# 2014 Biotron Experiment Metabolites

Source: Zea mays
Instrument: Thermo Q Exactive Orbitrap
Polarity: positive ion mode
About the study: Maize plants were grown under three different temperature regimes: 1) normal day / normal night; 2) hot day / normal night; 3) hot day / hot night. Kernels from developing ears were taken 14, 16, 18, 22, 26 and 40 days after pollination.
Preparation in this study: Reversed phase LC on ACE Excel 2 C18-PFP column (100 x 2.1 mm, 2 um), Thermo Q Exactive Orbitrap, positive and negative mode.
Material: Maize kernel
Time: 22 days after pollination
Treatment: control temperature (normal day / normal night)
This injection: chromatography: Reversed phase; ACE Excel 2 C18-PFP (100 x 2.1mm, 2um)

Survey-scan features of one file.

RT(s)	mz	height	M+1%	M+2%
53	489.1930	9.3e5	-	-
53	418.1558	9.0e5	14	-
53	475.1776	6.6e5	-	-
53	310.1131	5.4e5	-	-
53	298.0965	4.9e5	-	-
53	115.0870	3.4e5	-	-
53	358.1706	2.7e5	-	-
53	191.1024	1.9e5	-	-
53	534.6594	1.8e5	-	-
53	702.2670	1.7e5	-	-
53	524.1656	1.7e5	-	-
53	876.2745	1.7e5	-	-
53	293.0633	1.5e5	-	-
53	150.9791	9.9e4	-	-
53	186.0762	1.2e6	-	-
53	182.0483	1.2e6	-	-
53	117.0550	1.1e6	-	-
53	405.0088	9.1e5	-	-
53	247.0812	8.9e5	-	-
53	347.0942	8.5e5	-	-
53	253.0704	8.0e5	-	-
53	476.1969	7.9e5	18	-
53	543.1307	5.9e5	-	-
53	255.1074	5.6e5	-	-
53	414.1599	5.2e5	-	-
53	509.1470	5.2e5	-	-
53	689.2117	5.1e5	31	-
53	81.0342	5.1e5	-	-
53	652.2291	5.1e5	-	-
53	684.2542	4.3e5	-	-
53	241.0707	4.2e5	-	-
53	277.0908	4.1e5	-	-
53	229.0706	4.0e5	-	-
53	112.0509	3.9e5	-	-
53	344.1552	3.8e5	-	-
53	117.0680	3.6e5	-	-
53	266.1233	3.6e5	-	-
53	487.1646	3.5e5	-	-
53	168.9896	3.2e5	-	-
53	251.0758	3.0e5	-	-
